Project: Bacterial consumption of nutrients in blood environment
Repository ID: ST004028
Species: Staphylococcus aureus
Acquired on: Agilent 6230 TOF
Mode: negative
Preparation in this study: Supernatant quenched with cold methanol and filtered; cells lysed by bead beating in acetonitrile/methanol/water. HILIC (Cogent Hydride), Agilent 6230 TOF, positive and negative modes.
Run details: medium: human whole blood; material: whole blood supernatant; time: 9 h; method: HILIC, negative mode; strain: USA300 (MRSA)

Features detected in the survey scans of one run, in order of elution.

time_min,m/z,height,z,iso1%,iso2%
1.60,308.992,1.8e4,-,-,-
1.60,744.766,1.7e4,-,-,-
1.60,750.775,1.6e4,-,-,-
1.60,216.927,1.3e4,-,-,-
1.60,552.089,1.3e4,-,-,-
1.60,200.982,1.0e4,-,-,-
1.60,842.741,1.0e4,-,-,-
1.60,434.863,9.7e3,-,-,-
1.60,435.167,8.6e3,-,-,-
1.60,548.814,8.4e3,-,-,-
1.60,156.925,8.2e3,-,-,-
1.60,608.836,7.4e3,-,-,-
1.60,826.769,7.2e3,-,-,-
1.62,423.059,2.9e4,-,-,-
1.62,256.921,2.9e4,-,-,-
1.62,322.006,2.4e4,-,-,-
1.62,263.072,2.1e4,-,-,-
1.62,293.925,1.7e4,-,-,-
1.62,421.141,1.4e4,-,-,-
1.62,486.096,1.4e4,-,-,-
1.62,848.752,1.2e4,-,-,-
1.62,522.131,1.0e4,-,-,-
1.62,652.798,7.2e3,-,-,-
1.62,864.726,7.2e3,-,-,-
1.62,345.021,6.3e3,-,-,-
1.64,354.047,1.4e4,-,-,-
1.64,1115.947,1.4e4,-,-,-
1.64,517.208,1.4e4,-,-,-
1.64,571.131,1.3e4,-,-,-
1.64,750.354,7.0e3,-,-,-
1.64,341.196,5.9e3,-,-,-
1.65,1056.932,2.5e4,-,-,-
1.65,671.134,1.5e4,-,-,-
1.65,572.990,1.3e4,-,-,-
1.65,987.045,1.2e4,-,-,-
1.65,1108.012,6.1e3,-,-,-
1.67,1057.898,3.1e4,1,33,-
1.67,412.131,1.9e4,-,-,-
1.67,867.086,1.7e4,-,-,-
1.67,249.973,1.7e4,-,-,-
1.67,508.112,1.4e4,-,-,-
1.67,79.957,9.2e3,-,-,-
1.69,422.098,2.5e4,-,-,-
1.69,308.989,2.0e4,-,-,-
1.69,126.989,1.4e4,-,-,-
1.69,1045.990,1.1e4,-,-,-
1.69,369.064,1.1e4,-,-,-
1.69,595.273,1.1e4,-,-,-
1.70,1065.926,2.3e4,-,-,-
1.70,719.205,1.8e4,-,-,-
1.70,619.285,1.6e4,-,-,-
1.70,142.927,1.5e4,-,-,-
1.70,146.922,1.3e4,-,-,-
1.70,216.031,1.2e4,-,-,-
1.70,937.137,1.0e4,-,-,-
1.70,638.343,9.8e3,-,-,-
1.70,839.162,9.2e3,-,-,-
1.70,620.266,8.5e3,-,-,-
1.70,612.262,8.3e3,-,-,-
1.70,284.041,7.4e3,-,-,-
1.72,442.090,2.3e4,-,-,-
1.72,597.287,1.7e4,-,-,-
1.72,545.131,1.7e4,-,-,-
1.72,337.048,1.7e4,-,-,-
1.72,387.067,1.5e4,-,-,-
1.72,360.048,1.4e4,-,-,-
1.72,500.972,1.3e4,-,-,-
1.72,765.371,1.3e4,-,-,-
1.72,891.385,1.3e4,-,-,-
1.72,358.051,1.3e4,-,-,-
1.72,531.003,9.3e3,-,-,-
1.72,385.965,9.0e3,-,-,-
1.74,484.100,2.7e4,-,-,-
1.74,348.950,2.5e4,-,-,-
1.74,440.125,2.5e4,-,-,-
1.74,541.234,2.1e4,-,-,-
1.74,463.203,2.0e4,-,-,-
1.74,383.095,1.9e4,-,-,-
1.74,454.194,1.8e4,-,-,-
1.74,245.001,1.6e4,-,-,-
1.74,514.839,1.5e4,-,-,-
1.74,421.133,1.5e4,-,-,-
1.74,358.045,1.3e4,-,-,-
1.74,369.073,1.2e4,-,-,-
1.74,462.217,1.2e4,-,-,-
1.74,208.016,1.1e4,-,-,-
1.74,389.073,1.1e4,-,-,-
1.74,707.303,1.1e4,-,-,-
1.74,602.248,9.8e3,-,-,-
1.74,779.385,9.3e3,-,-,-
1.74,793.406,8.6e3,-,-,-
1.75,354.887,2.5e4,-,-,-
1.75,174.947,2.2e4,-,-,-
1.75,679.968,1.8e4,-,-,-
1.75,422.943,1.8e4,-,-,-
1.75,378.854,1.7e4,-,-,-
1.75,368.090,1.7e4,-,-,-
1.75,298.886,1.6e4,-,-,-
1.75,103.003,1.4e4,-,-,-
1.75,330.953,1.4e4,-,-,-
1.75,601.054,1.4e4,-,-,-
1.75,516.205,1.3e4,-,-,-
1.75,396.857,1.2e4,-,-,-
1.75,175.022,1.2e4,-,-,-
1.75,309.161,1.2e4,-,-,-
1.75,494.094,1.1e4,-,-,-
1.75,78.918,1.1e4,-,-,-
1.75,80.916,1.1e4,-,-,-
1.75,502.908,9.8e3,-,-,-
1.75,273.039,9.7e3,-,-,-
1.75,560.012,9.2e3,-,-,-
1.75,650.961,9.0e3,-,-,-
1.75,406.950,8.6e3,-,-,-
1.75,328.954,7.6e3,-,-,-
1.77,428.092,3.0e4,-,-,-
1.77,347.083,2.9e4,-,-,-
1.77,180.051,2.5e4,-,-,-
1.77,274.918,2.4e4,-,-,-
1.77,159.021,1.7e4,-,-,-
1.77,427.127,1.6e4,-,-,-
1.77,502.174,1.5e4,-,-,-
1.77,596.282,1.5e4,-,-,-
1.77,526.068,1.3e4,-,-,-
1.77,488.144,1.3e4,-,-,-
1.77,112.039,1.2e4,-,-,-
1.77,490.215,1.2e4,-,-,-
1.77,353.206,1.1e4,-,-,-
1.77,370.080,1.0e4,-,-,-
1.77,290.083,9.7e3,-,-,-
1.77,380.855,9.3e3,-,-,-
1.79,237.048,2.3e4,-,-,-
1.79,110.992,2.3e4,-,-,-
1.79,182.034,2.0e4,-,-,-
1.79,656.306,1.8e4,-,-,-
1.79,308.016,1.7e4,-,-,-
1.79,485.224,1.6e4,-,-,-
1.79,624.326,1.6e4,-,-,-
1.79,88.987,1.5e4,-,-,-
1.79,373.982,1.4e4,-,-,-
1.79,221.950,1.4e4,-,-,-
1.79,561.098,1.3e4,-,-,-
1.79,451.949,1.2e4,-,-,-
1.79,281.017,1.2e4,-,-,-
1.79,349.058,1.1e4,-,-,-
1.79,171.059,1.1e4,-,-,-
1.79,406.075,1.0e4,-,-,-
1.79,482.165,9.3e3,-,-,-
1.79,239.054,9.1e3,-,-,-
1.79,189.012,8.7e3,-,-,-
1.80,525.182,3.1e4,-,-,-
1.80,590.100,2.6e4,-,-,-
1.80,254.972,2.6e4,-,-,-
1.80,517.221,2.4e4,1,38,-
1.80,371.985,2.3e4,-,-,-
1.80,539.270,2.2e4,-,-,-
1.80,481.185,2.2e4,-,-,-
1.80,485.144,2.1e4,-,-,-
1.80,610.310,2.0e4,-,-,-
1.80,354.071,1.9e4,-,-,-
1.80,483.154,1.9e4,-,-,-
1.80,129.019,1.8e4,-,-,-
1.80,668.349,1.7e4,-,-,-
1.80,392.083,1.7e4,-,-,-
1.80,475.107,1.6e4,-,-,-
1.80,774.329,1.5e4,-,-,-
1.80,382.100,1.5e4,-,-,-
1.80,566.230,1.4e4,-,-,-
1.80,457.120,1.4e4,-,-,-
1.80,582.281,1.3e4,-,-,-
1.80,496.183,1.3e4,-,-,-
1.80,147.028,1.2e4,-,-,-
1.80,779.028,1.2e4,-,-,-
1.80,394.856,1.1e4,-,-,-
1.80,688.079,1.0e4,-,-,-
1.80,628.289,9.7e3,-,-,-
1.80,176.841,9.5e3,-,-,-
1.80,531.232,9.3e3,-,-,-
1.80,573.196,9.2e3,-,-,-
1.80,299.037,8.6e3,-,-,-
1.80,160.967,8.4e3,-,-,-
1.82,495.199,2.5e4,-,-,-
1.82,872.306,2.3e4,1,45,-
1.82,471.134,2.1e4,1,48,-
1.82,509.216,2.0e4,-,-,-
1.82,515.177,1.7e4,-,-,-
1.82,513.156,1.6e4,-,-,-
1.82,499.240,1.6e4,-,-,-
1.82,852.294,1.5e4,-,-,-
1.82,550.086,1.4e4,-,-,-
1.82,568.265,1.3e4,-,-,-
1.82,591.138,1.3e4,-,-,-
1.82,267.058,1.1e4,-,-,-
1.82,415.047,1.1e4,-,-,-
1.82,272.992,1.0e4,-,-,-
1.82,474.119,9.3e3,-,-,-
1.82,624.210,9.3e3,-,-,-
1.82,971.365,8.8e3,-,-,-
1.82,984.997,7.9e3,-,-,-
1.82,581.114,7.5e3,-,-,-
1.84,626.308,2.9e4,1,44,-
1.84,524.112,2.6e4,-,-,-
1.84,664.258,2.6e4,1,39,-
1.84,734.226,2.2e4,1,34,-
1.84,234.028,2.0e4,-,-,-
1.84,549.238,2.0e4,-,-,-
1.84,589.018,1.5e4,-,-,-
1.84,398.106,1.5e4,-,-,-
1.84,550.244,1.4e4,-,-,-
1.84,513.020,1.2e4,-,-,-
1.84,708.976,9.6e3,-,-,-
1.84,543.139,8.6e3,-,-,-
1.84,669.341,8.0e3,-,-,-
1.84,568.158,7.9e3,-,-,-
1.85,327.057,3.1e4,-,-,-
1.85,733.147,2.8e4,-,-,-
1.85,413.963,2.7e4,-,-,-
1.85,467.159,2.4e4,-,-,-
1.85,451.184,2.4e4,-,-,-
1.85,195.809,2.3e4,-,-,-
1.85,610.997,2.0e4,-,-,-
1.85,407.134,1.9e4,-,-,-
1.85,612.284,1.6e4,-,-,-
1.85,456.103,1.6e4,-,-,-
1.85,381.110,1.5e4,-,-,-
1.85,384.083,1.5e4,-,-,-
1.85,334.070,1.5e4,-,-,-
1.85,700.174,1.5e4,-,-,-
1.85,199.803,1.4e4,-,-,-
1.85,547.225,1.0e4,-,-,-
1.85,482.063,9.5e3,-,-,-
1.85,567.100,9.0e3,-,-,-
1.85,1058.909,8.1e3,-,-,-
1.85,238.976,7.6e3,-,-,-
1.85,873.191,6.4e3,-,-,-
1.87,412.128,2.3e4,-,-,-
1.87,643.106,1.5e4,-,-,-
1.87,479.022,9.2e3,-,-,-
1.87,527.913,8.8e3,-,-,-
1.87,537.099,7.5e3,-,-,-
1.89,414.090,1.6e4,-,-,-
1.89,611.886,1.1e4,-,-,-
1.89,779.384,7.3e3,-,-,-
1.90,142.927,2.4e4,-,-,-
1.90,116.926,9.9e3,-,-,-
1.90,305.994,7.9e3,-,-,-
1.90,652.231,7.8e3,-,-,-
1.92,707.307,2.0e4,1,42,-
1.92,763.360,1.5e4,1,53,-
1.92,284.985,1.3e4,-,-,-
1.94,479.166,2.4e4,-,-,-
1.94,416.860,2.2e4,-,-,-
1.94,233.949,1.9e4,-,-,-
1.94,1115.948,1.4e4,-,-,-
1.94,182.029,7.9e3,-,-,-
1.94,586.852,5.9e3,-,-,-
1.95,488.876,3.2e4,-,-,-
1.95,1017.970,2.9e4,1,25,-
1.95,690.214,2.5e4,-,-,-
1.95,867.087,2.4e4,-,-,-
1.95,553.181,1.7e4,-,-,-
1.95,671.134,1.3e4,-,-,-
1.95,908.148,9.1e3,-,-,-
1.95,747.129,8.9e3,-,-,-
1.95,868.135,8.4e3,-,-,-
1.95,785.085,5.9e3,-,-,-
1.97,453.189,3.2e4,-,-,-
1.97,266.968,2.0e4,-,-,-
1.97,414.854,1.9e4,-,-,-
1.97,392.903,1.3e4,-,-,-
1.97,809.081,1.3e4,-,-,-
1.97,632.788,1.1e4,-,-,-
1.97,711.107,8.6e3,-,-,-
1.97,987.044,8.2e3,-,-,-
1.97,216.929,8.0e3,-,-,-
1.97,744.768,7.5e3,-,-,-
1.97,536.013,7.0e3,-,-,-
1.97,965.067,6.9e3,-,-,-
1.97,336.073,6.7e3,-,-,-
1.97,1085.024,6.6e3,-,-,-
1.99,364.944,2.2e4,-,-,-
1.99,891.386,1.0e4,1,61,-
1.99,581.102,9.7e3,-,-,-
2.00,438.031,3.0e4,-,-,-
2.00,432.856,2.3e4,-,-,-
2.02,289.000,3.2e4,-,-,-
2.02,340.053,2.9e4,-,-,-
2.02,526.832,2.7e4,-,-,-
2.02,187.007,2.4e4,-,-,-
2.02,649.252,2.2e4,-,-,-
2.02,166.978,2.0e4,-,-,-
2.02,111.003,1.9e4,-,-,-
2.02,197.893,1.9e4,-,-,-
2.02,180.033,1.4e4,-,-,-
2.02,495.186,1.3e4,-,-,-
2.02,400.077,1.0e4,-,-,-
2.02,368.089,1.0e4,-,-,-
2.02,747.235,1.0e4,-,-,-
2.02,195.946,1.0e4,-,-,-
2.02,544.261,1.0e4,-,-,-
2.02,642.251,9.4e3,-,-,-
2.02,624.806,9.1e3,-,-,-
2.02,826.770,8.1e3,-,-,-
2.02,490.128,8.1e3,-,-,-
2.02,497.172,6.9e3,-,-,-
2.02,793.408,6.8e3,-,-,-
2.02,380.853,6.7e3,-,-,-
2.02,330.947,6.5e3,-,-,-
2.02,351.055,6.0e3,-,-,-
2.02,150.018,5.8e3,-,-,-
2.02,486.044,5.8e3,-,-,-
2.04,489.244,2.5e4,-,-,-
2.04,174.946,2.5e4,-,-,-
2.04,246.990,1.7e4,-,-,-
2.04,316.891,1.6e4,-,-,-
2.04,608.834,1.6e4,-,-,-
2.04,88.987,1.3e4,-,-,-
2.04,378.911,1.2e4,-,-,-
2.04,554.242,1.1e4,-,-,-
2.04,166.015,1.1e4,-,-,-
2.04,210.034,9.2e3,-,-,-
2.04,103.003,9.1e3,-,-,-
2.04,252.919,8.9e3,-,-,-
2.04,447.196,8.9e3,-,-,-
2.04,469.127,8.5e3,-,-,-
2.04,602.257,7.5e3,-,-,-
2.04,259.030,7.5e3,-,-,-
2.04,314.167,7.3e3,-,-,-
2.04,236.091,6.9e3,-,-,-
2.04,455.112,6.1e3,-,-,-
2.04,326.044,5.9e3,-,-,-
2.04,322.035,5.8e3,-,-,-
2.05,171.006,3.1e4,-,-,-
2.05,254.976,2.4e4,-,-,-
2.05,489.134,2.1e4,-,-,-
2.05,461.216,1.9e4,-,-,-
2.05,182.033,1.5e4,-,-,-
2.05,129.018,1.3e4,-,-,-
2.05,243.011,1.2e4,-,-,-
2.05,582.179,1.1e4,-,-,-
2.05,175.022,9.9e3,-,-,-
2.05,221.952,9.6e3,-,-,-
2.05,1021.653,9.5e3,-,-,-
2.05,245.004,9.3e3,-,-,-
2.05,596.290,8.8e3,-,-,-
2.05,380.086,8.3e3,-,-,-
2.05,147.026,8.2e3,-,-,-
2.05,160.969,8.1e3,-,-,-
2.05,80.916,8.0e3,-,-,-
2.05,681.339,7.7e3,-,-,-
2.05,337.052,7.6e3,-,-,-
2.05,62.963,7.6e3,-,-,-
2.05,219.046,7.4e3,-,-,-
2.05,345.021,7.4e3,-,-,-
2.05,239.059,7.3e3,-,-,-
2.05,284.041,6.9e3,-,-,-
2.05,100.003,6.7e3,-,-,-
2.05,323.160,6.3e3,-,-,-
2.05,516.181,6.1e3,-,-,-
2.07,208.958,2.9e4,-,-,-
2.07,728.793,2.5e4,-,-,-
2.07,568.261,2.2e4,-,-,-
2.07,582.281,1.7e4,-,-,-
2.07,157.020,1.6e4,-,-,-
2.07,217.044,1.4e4,-,-,-
2.07,428.857,1.4e4,-,-,-
2.07,515.171,1.4e4,-,-,-
2.07,256.089,1.3e4,-,-,-
2.07,178.884,1.3e4,-,-,-
2.07,216.926,1.2e4,-,-,-
2.07,396.854,1.2e4,-,-,-
2.07,298.886,1.2e4,-,-,-
2.07,513.157,1.1e4,-,-,-
2.07,254.045,1.0e4,-,-,-
2.07,208.016,1.0e4,-,-,-
2.07,504.161,9.4e3,-,-,-
2.07,646.790,8.9e3,-,-,-
2.07,183.001,8.9e3,-,-,-
2.07,655.258,8.2e3,-,-,-
2.07,583.277,8.2e3,-,-,-
2.07,130.951,8.2e3,-,-,-
2.07,394.857,8.1e3,-,-,-
2.07,794.747,8.1e3,2,98,-
2.07,309.160,8.0e3,-,-,-
2.07,295.124,7.6e3,-,-,-
2.07,379.087,7.3e3,-,-,-
2.07,624.202,7.0e3,-,-,-
2.07,178.839,6.8e3,-,-,-
2.09,264.953,2.6e4,-,-,-
2.09,268.988,2.0e4,-,-,-
2.09,550.077,1.5e4,-,-,-
2.09,371.987,1.2e4,-,-,-
2.09,669.990,1.2e4,-,-,-
2.09,536.226,1.1e4,-,-,-
2.09,321.028,1.0e4,-,-,-
2.09,265.033,9.5e3,-,-,-
2.09,398.118,9.5e3,-,-,-
2.09,625.227,9.0e3,-,-,-
2.09,620.260,7.2e3,-,-,-
2.09,237.060,6.4e3,-,-,-
2.09,566.225,6.4e3,-,-,-
